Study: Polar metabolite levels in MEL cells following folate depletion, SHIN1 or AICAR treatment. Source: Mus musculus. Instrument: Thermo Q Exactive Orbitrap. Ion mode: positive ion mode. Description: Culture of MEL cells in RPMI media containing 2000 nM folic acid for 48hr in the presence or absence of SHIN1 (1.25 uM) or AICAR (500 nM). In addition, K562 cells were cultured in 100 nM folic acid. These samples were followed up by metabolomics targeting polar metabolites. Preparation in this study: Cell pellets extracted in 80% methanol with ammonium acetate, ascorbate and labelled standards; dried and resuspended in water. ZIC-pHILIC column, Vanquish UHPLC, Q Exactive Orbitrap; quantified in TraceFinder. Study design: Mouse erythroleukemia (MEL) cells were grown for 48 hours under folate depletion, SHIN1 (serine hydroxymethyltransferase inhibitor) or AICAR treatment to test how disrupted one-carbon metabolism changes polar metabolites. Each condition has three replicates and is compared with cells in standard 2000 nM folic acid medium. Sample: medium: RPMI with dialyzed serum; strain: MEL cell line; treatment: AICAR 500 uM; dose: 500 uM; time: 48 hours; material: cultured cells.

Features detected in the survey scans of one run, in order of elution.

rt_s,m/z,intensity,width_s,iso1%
522,358.197,2.7e5,7,-
522,124.073,2.7e5,11,-
522,373.208,2.7e5,14,-
523,513.126,5.2e5,8,19
525,332.147,1.4e6,10,14
525,118.079,5.8e5,14,-
525,78.067,5.6e5,14,-
525,375.199,4.8e5,15,-
525,412.118,4.5e5,10,-
525,253.148,2.5e5,18,-
525,349.117,2.5e5,8,35
526,332.095,8.1e5,11,-
526,257.067,5.9e5,9,-
527,292.103,1.6e6,12,-
527,110.071,1.4e6,16,-
527,258.004,5.9e5,5,-
527,230.186,5.1e5,11,-
527,158.165,4.0e5,18,-
527,307.039,3.6e5,9,-
527,950.822,3.0e5,9,-
527,157.074,3.0e5,9,-
527,275.096,2.5e5,16,-
529,258.000,2.0e6,9,-
529,98.984,8.9e5,11,-
529,258.152,7.2e5,7,-
529,86.096,6.7e5,9,-
529,542.145,3.3e5,5,-
531,167.045,1.1e6,16,-
531,401.137,8.6e5,15,-
531,71.072,7.3e5,16,-
531,166.063,5.2e5,20,-
531,468.155,4.1e5,10,-
531,337.091,4.0e5,9,-
534,363.086,2.1e6,8,-
534,397.647,8.8e5,7,-
534,469.198,7.1e5,18,-
534,440.061,5.6e5,19,-
534,251.124,5.4e5,11,-
534,318.077,4.6e5,19,-
534,515.253,4.6e5,11,-
536,114.055,2.4e6,16,-
536,772.315,1.7e6,9,-
536,794.298,1.1e6,9,-
536,397.154,1.1e6,10,-
536,698.265,1.0e6,14,-
536,105.110,8.5e5,18,-
536,321.107,6.3e5,11,-
536,522.204,5.1e5,11,-
536,270.111,4.3e5,11,-
536,91.717,2.8e5,9,-
537,523.200,2.3e6,11,25
537,261.172,1.2e6,18,-
537,261.180,8.4e5,18,-
537,526.198,5.5e5,9,-
537,296.098,5.2e5,9,-
538,258.141,1.1e6,10,-
538,86.096,1.1e6,7,-
538,269.095,1.1e6,12,-
538,275.088,8.2e5,12,-
538,445.163,7.6e5,16,-
538,256.108,4.7e5,12,-
538,431.148,2.9e5,10,-
540,94.062,2.0e6,14,-
540,258.084,1.9e6,11,-
540,258.217,1.8e6,9,-
540,386.169,1.2e6,10,-
540,98.984,1.1e6,11,-
540,259.099,9.4e5,9,-
540,132.060,8.4e5,7,-
540,432.144,8.4e5,10,-
540,538.199,7.5e5,12,-
540,258.225,7.5e5,16,-
540,305.084,6.7e5,9,-
540,263.105,6.2e5,12,-
540,666.132,3.5e5,9,-
542,446.160,2.4e6,20,21
542,380.112,1.2e6,12,26
543,296.065,1.9e6,20,-
543,83.060,7.3e5,9,-
543,364.080,4.8e5,15,-
543,344.073,4.1e5,17,-
544,337.090,4.7e5,12,-
545,768.122,8.1e5,9,-
545,198.097,6.5e5,9,-
545,297.057,6.2e5,10,-
545,159.077,5.6e5,9,-
545,203.053,4.8e5,9,-
545,405.209,3.3e5,8,-
546,414.065,2.6e5,6,-
547,119.045,1.2e6,11,-
547,398.111,1.1e6,10,15
547,158.165,5.2e5,27,-
547,173.056,4.7e5,9,-
547,148.043,3.8e5,9,-
547,333.093,3.5e5,8,-
547,157.080,3.4e5,11,-
547,189.051,3.3e5,11,-
549,223.048,6.2e5,9,-
549,130.042,4.8e5,9,-
549,219.098,3.8e5,9,-
549,201.051,3.8e5,16,-
549,144.982,3.2e5,41,-
549,119.090,3.1e5,41,-
549,233.113,2.5e5,16,-
549,432.155,2.5e5,7,41
549,760.583,2.5e5,9,-
552,316.127,8.9e5,8,9
552,154.100,8.7e5,11,-
552,248.035,6.5e5,9,-
552,191.041,6.3e5,11,-
552,342.073,5.7e5,9,13
552,125.071,4.5e5,14,-
552,426.048,3.8e5,6,-
552,103.050,3.5e5,9,-
552,234.077,3.2e5,9,-
552,315.128,2.7e5,11,-
552,370.053,2.6e5,9,-
554,147.082,1.9e6,18,-
554,130.055,1.9e6,11,-
554,147.029,8.6e5,18,-
554,151.048,8.6e5,14,-
554,358.164,8.1e5,13,-
554,197.092,6.8e5,36,-
554,147.067,6.4e5,16,-
554,130.010,6.1e5,16,-
554,185.033,5.6e5,11,-
554,147.060,4.9e5,9,-
554,129.139,4.7e5,11,-
554,210.073,4.4e5,16,-
554,72.081,3.6e5,16,-
554,315.115,3.3e5,9,9
554,147.168,3.1e5,16,-
554,95.060,2.7e5,18,-
554,245.234,2.5e5,9,-
556,132.054,1.7e6,18,-
556,131.047,1.2e6,16,-
556,235.634,7.4e5,14,-
556,152.032,6.2e5,11,-
556,293.145,5.3e5,11,-
556,189.124,4.0e5,16,-
556,112.039,3.1e5,16,-
556,132.057,2.8e5,16,-
556,188.103,2.5e5,25,-
559,130.055,2.4e6,14,-
559,542.069,1.8e6,13,26
559,330.095,1.7e6,14,-
559,126.022,1.3e6,14,-
559,73.790,1.2e6,9,-
559,73.789,7.9e5,9,-
559,147.088,6.7e5,16,-
559,469.071,5.9e5,17,9
559,130.060,5.4e5,11,-
559,147.065,5.1e5,14,-
559,524.059,4.9e5,11,-
559,220.082,4.3e5,25,-
559,394.136,3.8e5,10,5
559,687.101,3.2e5,14,-
559,130.040,3.2e5,9,-
559,384.549,3.1e5,13,35
559,74.097,2.9e5,34,-
560,428.037,4.8e5,13,-
561,147.085,1.0e6,11,-
561,130.057,7.4e5,14,-
561,281.062,3.5e5,11,-
563,174.088,1.9e6,16,-
563,686.098,1.5e6,16,-
563,113.071,9.9e5,23,-
563,132.077,7.3e5,14,-
563,157.061,6.4e5,16,-
563,111.055,4.1e5,34,-
563,145.061,4.0e5,18,-
563,348.140,4.0e5,13,7
563,154.044,3.5e5,23,-
563,196.057,2.9e5,9,-
563,848.134,2.9e5,9,-
565,88.039,8.5e5,27,-
565,298.040,7.9e5,11,-
565,74.024,7.1e5,14,-
565,177.025,6.3e5,11,-
565,134.058,6.3e5,14,-
565,199.072,4.5e5,14,-
565,361.057,4.2e5,9,-
565,287.084,3.7e5,8,21
565,378.084,2.9e5,8,29
567,383.039,2.5e5,9,-
568,268.103,1.2e6,10,15
568,192.051,7.9e5,18,-
568,190.108,7.9e5,25,-
568,141.018,6.9e5,11,-
568,329.062,4.8e5,11,15
568,323.145,4.6e5,11,5
568,389.178,4.3e5,10,9
568,171.017,4.2e5,9,-
568,194.066,4.0e5,11,-
568,205.082,3.6e5,16,-
568,129.018,3.2e5,11,-
568,263.003,2.7e5,11,-
568,258.061,2.7e5,13,-
568,493.112,2.4e5,8,-
569,420.108,6.4e5,10,16
569,365.130,2.8e5,8,-
570,171.113,2.0e6,45,-
570,180.087,1.1e6,20,-
570,361.183,9.8e5,14,19
570,188.019,7.5e5,14,-
570,185.092,5.9e5,21,-
570,344.066,5.6e5,10,-
570,334.125,5.1e5,10,7
570,255.059,5.1e5,14,-
570,304.114,4.2e5,10,4
570,322.125,4.0e5,7,-
570,112.051,4.0e5,18,-
570,185.056,3.5e5,18,-
570,231.098,3.3e5,27,-
570,247.093,3.1e5,20,-
570,198.089,3.1e5,14,-
570,118.066,2.6e5,41,-
571,292.042,1.1e6,11,19
571,446.187,6.7e5,15,-
571,279.119,2.5e5,8,-
572,162.076,2.1e6,14,7
572,172.061,1.8e6,11,-
572,239.139,1.5e6,23,14
572,251.070,9.2e5,9,-
572,306.082,8.4e5,11,10
572,174.040,6.8e5,23,-
572,144.066,5.6e5,18,-
572,231.983,5.6e5,11,-
572,134.045,5.3e5,11,-
572,321.093,4.8e5,15,16
572,212.053,4.1e5,9,-
572,215.067,3.9e5,14,-
572,159.998,2.9e5,11,-
572,163.072,2.7e5,16,-
573,263.087,1.3e6,10,12
573,339.103,1.0e6,13,-
573,365.113,5.2e5,10,24
573,361.086,4.6e5,13,-
573,339.345,2.5e5,18,-
575,191.067,1.3e6,14,-
575,86.060,8.7e5,16,-
575,152.047,8.1e5,48,-
575,87.044,6.6e5,14,-
575,229.046,6.1e5,9,-
575,228.196,5.9e5,30,-
575,226.180,3.8e5,20,-
575,186.040,3.1e5,23,-
575,294.082,3.0e5,18,-
575,668.123,2.9e5,11,-
575,173.056,2.5e5,16,-
575,320.098,2.5e5,16,-
576,361.172,4.7e5,11,9
576,348.090,3.2e5,11,-
576,362.084,2.9e5,11,-
576,305.098,2.7e5,17,8
576,366.096,2.6e5,10,-
577,276.119,2.0e6,8,11
577,219.098,1.9e6,11,-
577,338.342,1.2e6,19,-
577,326.108,1.1e6,10,14
577,267.098,8.5e5,10,-
577,276.196,6.3e5,20,14
577,217.082,5.0e5,16,-
577,245.077,4.4e5,16,-
577,201.051,4.0e5,9,-
577,238.092,4.0e5,16,-
577,290.098,4.0e5,10,-
577,352.055,3.3e5,8,-
577,332.069,3.2e5,11,-
577,272.088,2.9e5,10,-
577,267.083,2.8e5,10,-
577,227.066,2.8e5,14,-
578,290.087,4.5e5,11,-
578,374.131,4.3e5,10,33
579,179.049,1.1e6,11,-
579,177.087,1.1e6,32,-
579,228.090,7.0e5,16,-
579,203.114,6.9e5,11,-
579,273.108,6.8e5,7,5
579,233.059,4.9e5,9,-
579,128.107,4.6e5,41,-
579,252.073,4.1e5,11,-
579,167.082,2.6e5,14,-
580,504.126,5.7e5,10,17
580,333.177,4.8e5,9,18
580,519.180,4.0e5,8,18
580,309.129,3.7e5,12,-
580,338.120,2.8e5,9,-
580,391.194,2.5e5,10,-
581,252.108,1.8e6,9,12
581,110.057,1.7e6,11,-
581,250.093,1.7e6,10,8
581,346.047,1.2e6,11,14
581,523.148,7.7e5,7,20
581,127.050,4.9e5,43,-
581,194.085,4.5e5,41,-
581,157.080,4.4e5,25,-
581,129.139,4.3e5,20,-
581,315.154,3.8e5,9,-
581,79.043,3.6e5,11,-
581,427.151,3.2e5,6,-
581,391.182,3.1e5,7,-
581,545.131,2.9e5,9,-
581,184.144,2.5e5,14,-
581,83.060,2.4e5,30,-
584,238.045,1.8e6,14,-
584,198.053,1.6e6,14,-
584,320.037,6.3e5,10,-
584,431.119,4.0e5,8,-
584,311.096,3.4e5,11,-
586,425.045,1.8e6,15,11
586,491.158,1.8e6,8,16
586,421.111,9.0e5,7,-
586,513.140,8.3e5,8,36
586,317.083,7.4e5,11,-
586,170.043,6.9e5,14,-
586,392.124,4.8e5,15,-
586,85.029,4.7e5,11,-
586,169.097,4.2e5,18,-
586,211.057,3.6e5,9,-
586,423.075,3.0e5,7,-
586,337.088,2.7e5,11,-
588,136.064,1.2e6,7,-
588,353.109,1.1e6,12,25
588,582.211,1.0e6,11,-
588,306.130,8.5e5,10,4
588,103.058,5.9e5,14,-
588,443.093,3.4e5,7,-
588,441.176,2.9e5,14,-
588,407.115,2.8e5,9,-
588,288.047,2.7e5,14,-
590,149.058,1.8e6,14,-
590,98.984,1.8e6,20,-
590,148.052,1.6e6,9,-
590,367.164,1.5e6,12,-
590,184.091,1.2e6,18,-
590,148.069,1.2e6,14,-
590,86.096,1.2e6,14,-
590,222.030,1.1e6,20,-
590,184.102,1.1e6,9,-
590,367.159,1.1e6,9,-
590,148.014,9.4e5,9,-
590,131.034,8.7e5,14,-
590,353.096,8.6e5,8,7
590,297.588,4.3e5,9,-
590,333.060,3.4e5,9,-
590,80.974,3.4e5,18,-
590,366.956,2.5e5,9,-
593,469.658,4.5e5,7,-
593,71.073,4.2e5,23,-
593,182.865,3.6e5,11,-
593,480.653,3.0e5,9,-
593,91.784,2.8e5,9,-
595,184.088,2.4e6,14,-
595,395.161,2.0e6,20,12
595,184.057,1.7e6,20,-
595,184.051,1.4e6,11,-
595,184.097,1.2e6,11,-
595,367.121,8.2e5,11,-
595,367.108,6.5e5,11,-
595,378.124,6.4e5,10,-
595,366.025,5.0e5,15,-
595,286.591,3.4e5,11,-
595,367.327,2.7e5,9,-
595,304.059,2.7e5,11,-
595,410.093,2.6e5,11,-
596,265.080,3.4e5,17,-
597,345.106,7.3e5,11,7
597,207.059,5.0e5,18,-
597,120.102,2.7e5,14,-
599,139.055,2.1e6,11,-
599,74.024,1.6e6,11,-
599,336.140,8.1e5,10,5
599,487.074,2.7e5,9,-
599,265.112,2.6e5,18,-
599,378.624,2.4e5,5,-
601,289.052,2.6e5,9,-
602,340.028,1.1e6,10,-
602,263.087,1.1e6,12,11
602,263.050,9.3e5,29,-
602,229.082,6.0e5,9,-
602,435.101,4.0e5,10,-
602,330.073,3.7e5,6,-
603,324.093,5.7e5,10,14
603,398.082,4.2e5,10,-
604,166.064,7.9e5,9,-
604,544.119,5.8e5,7,9
604,360.150,4.6e5,18,9
604,165.088,2.7e5,11,-
604,274.069,2.5e5,11,-
604,309.129,2.4e5,7,-
605,270.045,8.3e5,23,-
605,450.118,6.6e5,10,11
606,168.075,1.2e6,23,-
606,175.072,6.2e5,14,-
606,158.165,5.5e5,46,-
606,175.024,4.2e5,64,-
606,306.082,3.5e5,14,-
609,322.044,1.6e6,11,15
609,699.116,7.5e5,14,-
